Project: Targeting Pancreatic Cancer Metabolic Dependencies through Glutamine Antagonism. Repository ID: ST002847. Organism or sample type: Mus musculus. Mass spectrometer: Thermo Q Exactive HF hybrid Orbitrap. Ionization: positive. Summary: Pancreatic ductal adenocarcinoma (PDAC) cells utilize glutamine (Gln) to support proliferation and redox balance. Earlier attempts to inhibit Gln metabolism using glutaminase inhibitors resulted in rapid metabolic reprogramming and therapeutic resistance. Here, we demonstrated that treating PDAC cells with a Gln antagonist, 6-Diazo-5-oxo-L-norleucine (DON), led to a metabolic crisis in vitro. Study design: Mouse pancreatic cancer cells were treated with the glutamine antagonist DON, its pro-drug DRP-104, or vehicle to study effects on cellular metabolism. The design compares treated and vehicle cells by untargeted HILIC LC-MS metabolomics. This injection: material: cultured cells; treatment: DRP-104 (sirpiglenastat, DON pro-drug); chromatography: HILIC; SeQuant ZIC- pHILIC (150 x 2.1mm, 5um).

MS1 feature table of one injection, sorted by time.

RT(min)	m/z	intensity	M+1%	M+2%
0.13	121.8499	1.0e5	-	-
0.13	77.9865	8.9e4	-	-
0.13	78.0093	6.8e4	-	-
0.13	78.0207	4.3e4	-	-
0.13	77.9749	3.9e4	-	-
0.13	121.9159	3.7e4	-	-
0.15	121.8726	8.6e4	-	-
0.15	121.8944	8.4e4	-	-
0.15	77.9872	6.7e4	-	-
0.15	78.0099	6.1e4	-	-
0.15	169.0762	5.2e4	-	-
0.15	256.2630	5.1e4	-	-
0.15	139.0502	4.3e4	-	-
0.15	347.2421	4.2e4	-	-
0.15	332.3308	3.9e4	-	-
0.15	187.1267	3.5e4	-	-
0.18	159.1130	9.7e4	-	-
0.18	122.0847	8.2e4	-	-
0.18	182.0848	7.4e4	-	-
0.18	136.0217	7.3e4	-	-
0.18	684.2007	6.4e4	53	-
0.18	78.0080	6.1e4	-	-
0.18	121.8918	5.7e4	-	-
0.18	186.1855	4.4e4	-	-
0.18	178.0356	3.8e4	-	-
0.18	166.0979	3.2e4	-	-
0.22	151.0966	2.5e5	-	-
0.22	137.0458	3.9e4	-	-
0.25	237.9110	4.9e4	-	-
0.27	170.0966	1.3e5	-	-
0.29	117.1025	1.1e5	-	-
0.29	107.0706	6.6e4	-	-
0.29	102.0554	4.4e4	-	-
0.31	212.1500	4.3e4	-	-
0.36	124.0395	4.4e4	-	-
0.38	121.8704	3.7e4	-	-
0.40	217.1070	9.0e4	9	-
0.51	212.0403	5.1e4	-	-
0.53	212.1516	5.0e4	-	-
0.53	252.0484	3.2e4	-	-
0.56	193.0949	6.6e4	-	-
0.64	187.1230	3.6e4	-	-
0.67	212.0390	5.4e4	-	-
0.71	215.0938	3.8e4	-	-
0.82	103.9558	9.2e4	-	-
0.82	121.8716	3.3e4	-	-
1.04	121.8703	3.4e4	-	-
1.08	212.1510	4.7e4	-	-
1.08	252.0484	3.2e4	-	-
1.19	81.0454	6.6e4	-	-
1.28	103.9558	9.7e4	-	-
1.30	121.8949	3.2e4	-	-
1.35	103.9557	9.5e4	-	-
1.37	147.9836	7.4e4	-	-
1.44	121.8936	3.3e4	-	-
1.47	103.9557	9.7e4	-	-
1.51	121.8711	3.8e4	-	-
1.54	91.0296	5.3e4	-	-
1.63	237.9108	7.0e4	-	-
1.63	121.8465	3.3e4	-	-
1.65	212.0338	8.0e4	-	-
1.65	121.8914	3.3e4	-	-
1.69	206.0248	2.0e5	-	-
1.69	335.1296	4.4e4	-	-
1.69	186.2215	3.5e4	-	-
1.69	121.8473	3.3e4	-	-
1.71	236.0725	1.7e5	-	-
1.71	461.1372	3.8e4	-	-
1.71	121.8705	3.3e4	-	-
1.71	78.0084	3.2e4	-	-
1.78	121.8941	3.3e4	-	-
1.78	77.9867	3.3e4	-	-
1.80	251.0539	5.2e4	-	-
1.80	105.9539	4.7e4	-	-
1.82	121.8722	3.5e4	-	-
1.84	405.1983	8.6e4	-	-
1.84	212.0404	4.6e4	-	-
1.84	121.8491	3.5e4	-	-
1.87	166.9750	4.9e4	-	-
1.87	252.0483	4.7e4	-	-
1.87	121.8731	3.8e4	-	-
1.89	103.9557	1.0e5	-	-
1.89	212.1497	5.2e4	-	-
1.89	339.6198	3.5e4	26	-
1.95	467.1456	3.2e4	-	-
1.98	145.9854	1.9e5	-	-
2.02	252.0489	3.4e4	-	-
2.04	103.9557	1.0e5	-	-
2.09	157.1699	4.0e4	-	-
2.13	423.1815	2.0e5	14	-
2.13	212.2062	3.4e4	-	-
2.15	194.0845	1.6e5	-	-
2.15	532.4378	6.4e4	-	-
2.15	531.4061	5.7e4	32	-
2.15	244.1904	3.7e4	-	-
2.17	863.5625	8.1e4	-	-
2.17	121.8692	6.9e4	-	-
2.17	854.5736	4.5e4	-	-
2.17	211.9834	3.2e4	-	-
2.21	313.2730	2.1e5	26	-
2.21	121.8492	1.7e5	-	-
2.21	605.5497	1.3e5	54	-
2.21	365.3032	8.8e4	-	-
2.21	212.0382	8.8e4	-	-
2.21	77.9970	7.8e4	-	-
2.21	212.1498	7.8e4	-	-
2.21	878.5736	6.8e4	-	-
2.21	812.5402	6.4e4	-	-
2.21	387.2889	6.1e4	-	-
2.21	367.3201	5.9e4	-	-
2.21	613.5550	5.2e4	-	-
2.21	932.6206	3.6e4	-	-
2.24	788.5432	2.5e5	54	-
2.24	601.5179	2.4e5	30	-
2.24	121.8480	2.4e5	-	-
2.24	906.6053	2.3e5	59	26
2.24	794.6262	2.3e5	40	-
2.24	311.2574	2.2e5	-	-
2.24	538.5180	2.2e5	39	-
2.24	385.2730	2.1e5	25	-
2.24	121.8711	2.1e5	-	-
2.24	785.6502	1.9e5	-	-
2.24	880.5885	1.8e5	62	-
2.24	887.5630	1.6e5	57	-
2.24	631.5649	1.5e5	39	-
2.24	599.5017	1.4e5	50	-
2.24	78.0079	1.3e5	-	-
2.24	575.5023	1.2e5	43	-
2.24	337.2730	1.2e5	-	-
2.24	838.5570	8.8e4	-	-
2.24	655.5656	7.5e4	55	-
2.24	672.6113	7.4e4	-	-
2.24	840.5719	7.3e4	-	-
2.24	363.2884	7.1e4	-	-
2.24	885.5462	7.0e4	64	-
2.24	653.5492	7.0e4	48	-
2.24	814.5574	6.8e4	-	-
2.24	611.5390	6.5e4	-	-
2.24	615.5328	6.5e4	-	-
2.24	775.5457	6.1e4	-	-
2.24	876.5569	6.1e4	-	-
2.24	77.9965	5.8e4	-	-
2.24	368.4243	5.5e4	-	-
2.26	121.8927	2.3e5	-	-
2.26	77.9861	2.2e5	-	-
2.26	838.6300	2.0e5	-	-
2.26	802.6659	1.9e5	-	-
2.26	520.5079	1.7e5	-	-
2.26	365.2062	1.7e5	-	-
2.26	708.5429	1.6e5	-	-
2.26	902.5732	1.6e5	55	-
2.26	759.6083	1.4e5	-	-
2.26	840.6451	1.4e5	40	-
2.26	792.6105	1.4e5	-	-
2.26	78.0091	1.3e5	-	-
2.26	801.6186	1.2e5	81	-
2.26	536.5024	1.1e5	-	-
2.26	78.0194	9.9e4	-	-
2.26	826.6651	9.3e4	-	-
2.26	731.5754	9.0e4	-	-
2.26	77.9742	9.0e4	-	-
2.26	121.8261	8.7e4	-	-
2.26	700.5698	8.3e4	-	-
2.26	885.3672	7.4e4	-	-
2.26	799.6663	6.3e4	-	-
2.26	852.5587	5.9e4	-	-
2.26	384.2203	5.4e4	-	-
2.26	589.5547	4.8e4	-	-
2.26	77.9635	4.4e4	-	-
2.26	243.1490	4.2e4	-	-
2.26	749.5868	4.1e4	-	-
2.30	820.6409	2.2e5	53	76
2.30	818.6039	1.9e5	-	-
2.30	487.2959	1.4e5	-	-
2.30	902.3928	8.1e4	-	-
2.30	121.8279	7.7e4	-	-
2.30	731.6047	6.5e4	-	-
2.30	800.5780	5.4e4	-	-
2.30	93.7345	4.7e4	-	-
2.33	371.1004	1.9e5	-	-
2.33	628.1929	1.4e5	-	-
2.33	379.3200	9.0e4	-	-
2.33	727.5449	8.2e4	-	-
2.33	191.0530	8.1e4	-	-
2.33	554.1743	7.0e4	-	-
2.33	618.5658	5.2e4	-	-
2.36	752.5574	2.5e5	-	-
2.36	344.0752	2.3e5	-	-
2.36	371.3147	2.3e5	-	-
2.36	113.1327	2.2e5	-	-
2.36	749.6150	2.1e5	-	-
2.36	800.6150	2.0e5	-	-
2.36	702.2109	1.8e5	54	-
2.36	467.1179	1.7e5	-	-
2.36	781.5554	1.7e5	-	-
2.36	842.6608	1.4e5	57	-
2.36	754.5723	1.3e5	-	-
2.36	78.0205	1.3e5	-	-
2.36	776.2301	1.2e5	67	72
2.36	728.5215	1.2e5	-	-
2.36	839.6333	1.2e5	-	-
2.36	77.9759	1.2e5	-	-
2.36	447.3458	1.2e5	-	-
2.36	355.0688	1.1e5	-	-
2.36	702.5414	1.1e5	-	-
2.36	749.5287	1.0e5	-	-
2.36	740.5213	1.0e5	-	-
2.36	407.2786	9.8e4	-	-
2.36	654.3299	9.8e4	-	-
2.36	261.1482	8.3e4	-	-
2.36	742.5364	8.0e4	-	-
2.36	793.6138	6.5e4	-	-
2.36	798.5635	6.4e4	-	-
2.36	445.1192	6.1e4	-	-
2.36	166.0262	5.6e4	-	-
2.36	389.2675	5.2e4	-	-
2.40	820.6196	2.0e5	68	-
2.40	353.3040	1.8e5	-	-
2.40	420.3310	1.7e5	-	-
2.40	720.5512	1.6e5	58	-
2.40	702.5048	1.5e5	-	-
2.40	676.4888	1.4e5	-	-
2.40	370.3541	1.3e5	-	-
2.40	223.0634	1.3e5	-	-
2.40	383.3300	1.3e5	-	-
2.40	403.2802	1.3e5	-	-
2.40	469.1137	1.2e5	-	-
2.40	766.5949	1.1e5	46	-
2.40	438.3782	1.0e5	-	-
2.40	740.5572	1.0e5	-	-
2.40	819.6064	8.6e4	-	-
2.40	714.5418	8.6e4	-	-
2.40	803.6706	8.4e4	-	-
2.40	346.0708	8.4e4	-	-
2.40	690.5052	8.3e4	-	-
2.40	782.6048	7.7e4	-	-
2.40	463.3769	7.7e4	-	-
2.40	121.8879	7.5e4	-	-
2.40	77.9900	6.9e4	-	-
2.40	338.4533	6.7e4	-	-
2.40	121.8435	6.3e4	-	-
2.40	778.5727	6.2e4	-	-
2.40	796.5822	6.2e4	-	-
2.40	71.0856	5.6e4	-	-
2.40	367.3352	5.2e4	-	-
2.43	675.6744	2.5e5	54	-
2.43	366.3723	2.4e5	-	-
2.43	768.5536	2.0e5	60	-
2.43	354.3358	2.0e5	-	-
2.43	432.3676	1.8e5	-	-
2.43	704.5566	1.5e5	-	-
2.43	748.5774	1.4e5	-	-
2.43	185.0766	1.3e5	-	-
2.43	705.5887	1.2e5	-	-
2.43	429.3717	1.2e5	-	-
2.43	675.5417	1.2e5	-	-
2.43	689.5574	1.1e5	-	-
2.43	824.6497	1.1e5	55	-
2.43	681.4820	1.0e5	-	-
2.43	755.5401	1.0e5	-	-
2.43	419.3144	1.0e5	-	-
2.43	756.5878	1.0e5	-	-
2.43	403.2319	7.4e4	-	-
2.43	121.8747	6.5e4	-	-
2.43	776.5785	6.1e4	-	-
2.43	77.9838	5.9e4	-	-
2.43	700.5263	5.7e4	-	-
2.43	487.3182	5.6e4	-	-
2.46	77.9866	2.6e5	-	-
2.46	121.8939	2.2e5	-	-
2.46	837.6184	1.9e5	-	-
2.46	730.5722	1.9e5	-	-
2.46	835.6024	1.8e5	-	-
2.46	77.9981	1.8e5	-	-
2.46	379.2836	1.7e5	-	-
2.46	766.5372	1.7e5	53	-
2.46	441.3537	1.5e5	-	-
2.46	77.9752	1.3e5	-	-
2.46	319.2990	1.0e5	-	-
2.46	285.2418	1.0e5	-	-
2.46	770.5669	1.0e5	68	-
2.46	121.9167	1.0e5	-	-
2.46	798.5984	9.7e4	-	-
2.46	692.5216	9.7e4	57	-
2.46	476.1058	9.6e4	-	-
2.46	716.5217	9.2e4	59	-
2.46	482.4040	9.2e4	-	-
2.46	368.3880	8.4e4	-	-
2.46	399.2500	8.0e4	-	-
2.46	688.5262	7.9e4	-	-
2.46	694.5633	7.6e4	-	-
2.46	381.2992	7.5e4	-	-
2.46	77.9642	6.8e4	-	-
2.46	729.5241	6.4e4	-	-
2.46	219.1742	4.9e4	-	-
2.49	439.3384	2.4e5	27	-
2.49	317.3045	2.1e5	-	-
2.49	361.3306	1.5e5	-	-
2.49	487.4893	1.4e5	-	-
2.49	748.5265	1.4e5	-	-
2.49	308.2942	9.9e4	-	-
2.49	345.3358	9.6e4	-	-
2.49	373.3306	9.1e4	-	-
2.49	378.3569	9.1e4	-	-
2.49	424.3619	7.9e4	-	-
2.49	465.3779	7.2e4	-	-
2.49	741.5612	5.6e4	-	-
2.49	78.0011	5.6e4	-	-
2.52	360.3463	1.7e5	-	-
2.52	487.4951	1.7e5	-	-
2.52	726.5422	1.5e5	-	-
2.52	767.5765	1.5e5	-	-
2.52	340.3569	1.4e5	-	-
2.52	333.2993	1.2e5	-	-
2.52	728.5572	1.1e5	-	-
2.52	121.8838	1.1e5	-	-
2.52	78.0040	1.1e5	-	-
2.52	287.2364	9.7e4	-	-
2.52	121.8285	9.3e4	-	-
2.52	313.1751	9.0e4	-	-
2.52	297.0820	7.5e4	-	-
2.52	121.9054	6.8e4	-	-
2.52	215.0942	6.8e4	-	-
2.52	722.5111	5.9e4	-	-
2.52	399.3459	5.8e4	-	-
2.52	355.3395	5.8e4	-	-
2.52	676.5448	5.5e4	-	-
2.52	370.3306	5.2e4	-	-
2.52	254.2475	5.2e4	-	-
2.52	703.5438	4.1e4	-	-
2.55	78.0095	2.5e5	-	-
2.55	680.4786	2.4e5	-	-
2.55	743.5763	2.4e5	-	-
2.55	725.5293	2.0e5	-	-
2.55	394.3517	2.0e5	-	-
2.55	405.3568	2.0e5	-	-
2.55	754.5368	1.9e5	-	-
2.55	422.3831	1.5e5	-	-
2.55	753.5605	1.4e5	-	-
2.55	364.3130	1.4e5	-	-
2.55	280.2630	1.2e5	-	-
2.55	396.3310	1.1e5	-	-
2.55	78.0026	8.8e4	-	-
2.55	357.2994	8.6e4	-	-
2.55	78.0063	8.3e4	-	-
2.55	611.5598	8.2e4	-	-
2.55	703.5092	7.4e4	-	-
2.55	387.1921	6.5e4	-	-
2.55	784.6193	5.6e4	-	-
2.58	299.2575	1.5e5	-	-
2.58	294.2058	1.5e5	-	-
2.58	78.0211	1.1e5	-	-
2.58	396.3100	8.9e4	-	-
2.58	140.0106	8.7e4	-	-
2.58	275.2577	7.5e4	-	-
2.58	263.2367	7.2e4	-	-
2.58	322.0771	7.0e4	-	-
2.58	167.0911	6.9e4	-	-
2.58	265.2522	5.5e4	-	-
2.58	336.1800	5.2e4	-	-
2.61	329.0046	2.2e5	-	-
2.61	352.3053	1.6e5	-	-
2.61	350.3256	1.4e5	-	-
2.61	303.2313	1.3e5	-	-
2.61	664.5261	8.7e4	-	-
2.61	578.4168	6.9e4	-	-
2.61	638.5698	5.9e4	-	-
2.64	550.3854	2.6e5	35	-
2.64	307.1900	2.0e5	-	-
2.64	377.3254	1.9e5	25	-
2.64	335.2784	1.4e5	-	-
2.64	341.3044	1.3e5	-	-
2.64	171.1378	1.2e5	-	-
2.64	500.3781	1.1e5	-	-
2.64	552.4014	1.1e5	-	-
2.64	326.3049	9.7e4	-	-
2.64	191.0532	9.4e4	-	-
2.64	361.2945	7.3e4	-	-
2.64	780.5876	6.8e4	-	-
2.64	558.4204	6.6e4	-	-
2.64	776.5559	5.6e4	-	-
2.68	121.8505	2.4e5	-	-
2.68	327.0074	2.1e5	-	-
2.68	442.3363	2.0e5	-	-
2.68	77.9985	1.9e5	-	-
2.68	277.1794	1.6e5	-	-
2.68	278.2475	1.4e5	-	-
2.68	308.2791	1.3e5	-	-
2.68	78.0215	1.2e5	-	-
2.68	297.2421	1.0e5	-	-
2.68	277.1278	1.0e5	-	-
2.68	279.2314	9.2e4	-	-
2.68	472.2334	8.9e4	-	-
2.68	298.2735	8.5e4	-	-
2.68	336.3104	8.4e4	-	-
2.68	261.2422	8.3e4	-	-
2.68	262.1435	8.3e4	-	-
2.68	599.3178	7.9e4	-	-
2.68	363.2886	6.0e4	-	-
2.70	311.1847	2.2e5	-	-
